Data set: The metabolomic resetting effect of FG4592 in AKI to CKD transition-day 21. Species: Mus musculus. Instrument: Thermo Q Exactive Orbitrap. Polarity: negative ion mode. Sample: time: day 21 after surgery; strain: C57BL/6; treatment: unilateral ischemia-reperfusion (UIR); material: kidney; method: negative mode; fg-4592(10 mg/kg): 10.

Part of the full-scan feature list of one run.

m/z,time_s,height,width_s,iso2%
403.190,633,9.7e4,4,-
299.099,633,4.3e4,8,-
362.077,633,3.8e4,2,-
150.000,634,3.1e5,5,-
136.998,634,3.8e5,7,-
327.076,634,5.2e4,3,-
173.045,635,5.3e4,51,-
551.202,635,5.3e4,7,-
196.909,635,4.2e4,31,-
118.964,635,3.4e4,11,-
294.063,635,6.0e5,8,-
116.034,635,3.0e5,46,-
130.050,635,2.8e5,43,-
129.054,635,2.2e5,78,-
360.186,635,8.0e4,5,-
349.003,635,6.9e4,7,-
323.066,635,5.8e4,5,-
269.041,635,5.6e4,8,-
509.174,635,4.4e4,5,-
209.074,637,7.2e5,5,-
134.046,637,6.8e5,8,-
209.076,637,6.0e5,5,-
497.138,637,5.0e5,7,18
277.073,637,4.6e5,7,-
87.007,637,4.1e5,10,-
137.023,637,3.0e5,22,-
88.039,637,2.9e5,12,-
383.051,637,2.7e5,7,-
169.833,637,2.0e5,7,-
153.867,637,1.8e5,6,-
216.853,637,1.8e5,5,-
239.096,637,1.5e5,5,-
143.914,637,1.5e5,75,-
171.830,637,1.3e5,5,-
484.187,637,1.1e5,7,-
95.950,637,8.2e4,5,-
316.890,637,6.9e4,12,-
515.190,637,5.8e4,5,-
152.045,637,4.0e4,21,-
197.807,638,7.5e5,5,-
195.810,638,7.3e5,5,-
199.804,638,4.3e5,5,-
167.836,638,2.3e5,6,-
464.236,638,2.1e5,5,-
267.044,638,1.9e5,8,-
96.958,638,1.9e5,7,-
119.033,638,1.6e5,158,-
255.822,638,1.5e5,5,-
132.866,638,1.4e5,10,-
155.864,638,1.4e5,6,-
561.311,638,1.3e5,6,-
345.060,638,9.0e4,7,-
509.148,638,7.7e4,5,-
134.864,638,6.0e4,10,-
213.879,638,4.6e4,8,-
295.067,640,5.9e4,8,-
397.227,640,4.2e4,10,-
125.899,640,3.9e4,12,-
115.013,640,3.5e4,3,-
136.998,642,3.2e5,6,-
126.904,642,1.7e5,44,-
251.096,642,1.3e5,7,-
285.135,642,3.7e4,3,-
259.192,642,4.5e4,6,-
221.085,643,4.2e5,5,13
275.096,643,2.0e5,5,-
235.953,643,4.9e4,10,-
351.103,644,3.3e4,11,-
87.007,644,3.9e5,5,-
117.018,644,3.1e5,20,-
130.050,644,2.6e5,8,-
169.014,644,3.7e4,11,-
187.050,644,3.5e4,12,-
142.923,645,1.7e5,7,-
125.899,645,5.3e4,5,-
112.998,645,1.7e5,122,-
315.161,645,6.4e4,9,-
116.070,646,7.8e5,3,-
329.115,646,1.3e5,3,-
371.208,646,1.4e5,5,-
301.073,646,8.0e4,4,-
521.138,646,5.6e4,5,-
318.063,647,1.7e5,5,-
291.044,647,4.6e4,5,-
407.051,647,4.0e4,2,-
112.984,647,8.2e5,4,-
87.007,647,4.4e5,17,-
272.884,647,2.1e5,44,-
196.902,647,1.1e5,44,-
226.965,647,4.3e4,35,-
221.081,647,3.9e4,3,-
134.046,648,6.7e5,14,-
281.116,648,4.6e4,4,-
149.987,648,3.4e4,34,-
88.039,649,2.9e5,8,-
125.899,649,5.0e4,5,-
146.081,649,3.5e4,17,-
269.086,650,4.6e4,4,-
421.187,650,4.6e5,3,-
351.218,650,9.0e4,11,-
215.032,650,6.7e4,58,-
438.178,650,4.4e4,3,-
295.104,650,3.8e4,54,-
411.159,651,5.7e4,3,-
227.066,651,5.1e4,12,-
301.121,652,4.2e4,7,-
221.085,653,5.7e5,5,-
125.899,653,4.5e4,12,-
414.214,653,3.7e4,9,-
162.981,653,3.4e4,8,-
88.039,654,2.9e5,16,-
271.109,654,1.1e5,4,-
180.972,654,3.6e4,9,-
137.023,655,3.0e5,11,-
142.923,655,1.7e5,7,-
273.883,655,5.1e4,53,-
251.096,655,7.4e4,5,-
195.050,655,6.9e4,49,-
129.974,656,8.0e4,42,-
146.965,657,3.5e5,47,-
119.946,657,7.5e4,42,-
114.055,657,3.7e5,2,-
213.149,657,6.4e4,14,-
221.081,657,5.7e4,5,-
335.060,657,4.0e4,4,-
134.046,658,6.8e5,5,-
135.893,658,5.3e5,30,-
136.998,658,3.9e5,11,-
329.115,658,7.8e4,4,-
88.002,658,5.3e4,132,-
353.234,658,2.1e5,10,-
209.118,658,3.9e4,11,-
198.076,658,3.5e4,16,-
383.211,658,4.6e5,4,-
598.248,658,4.5e5,3,-
116.070,659,9.0e5,13,-
114.055,659,4.2e5,4,-
353.201,659,1.4e5,4,-
158.060,659,3.8e4,4,-
112.984,659,8.0e5,5,-
393.229,659,6.2e4,3,-
278.140,659,4.7e4,6,-
162.030,659,3.5e4,25,-
117.018,660,2.9e5,2,-
141.029,660,1.2e5,298,-
151.025,661,3.5e5,19,-
581.241,661,5.8e4,10,-
283.122,661,4.8e4,4,-
221.085,661,1.5e5,4,-
122.031,661,3.7e4,34,-
473.324,662,4.1e4,2,-
150.000,662,3.8e4,5,-
151.888,662,3.6e4,13,-
112.984,662,8.0e5,3,-
142.923,662,2.2e5,7,-
308.079,663,4.9e4,4,-
354.237,663,4.6e4,11,-
152.885,663,7.2e4,51,-
377.234,663,3.5e4,22,-
117.018,663,2.8e5,4,-
125.899,663,5.4e4,9,-
114.055,664,4.0e5,3,-
132.055,664,4.1e4,3,-
248.960,664,3.8e4,21,-
134.046,664,6.3e5,5,-
152.001,664,3.8e4,4,-
136.998,665,3.6e5,7,-
102.955,665,6.0e4,43,-
149.999,665,3.9e4,5,-
112.984,665,8.1e5,3,-
125.927,665,1.8e5,64,-
126.018,666,2.4e5,127,-
207.102,666,6.4e4,4,-
316.122,667,3.8e4,11,-
114.055,668,4.1e5,6,-
179.045,668,3.4e4,31,-
627.250,668,2.5e5,3,-
629.334,668,6.3e4,3,-
359.211,668,4.6e4,2,-
302.089,668,3.6e4,3,-
364.207,668,3.3e4,2,-
217.029,668,3.3e4,11,-
369.240,669,1.1e5,2,-
386.230,669,7.8e4,3,-
125.899,669,5.8e4,11,-
116.070,669,8.5e5,7,-
161.912,669,6.3e4,54,-
117.018,670,3.3e5,7,-
393.102,670,3.7e4,9,-
87.007,670,4.3e5,20,-
201.905,670,5.6e4,38,-
504.297,670,4.4e4,13,-
185.092,670,3.8e4,14,-
121.943,670,3.5e4,20,-
271.062,671,1.7e5,3,-
112.984,671,8.3e5,2,-
116.070,671,8.2e5,2,-
138.889,671,6.0e4,25,-
94.979,671,4.9e4,35,-
330.138,671,4.7e4,4,-
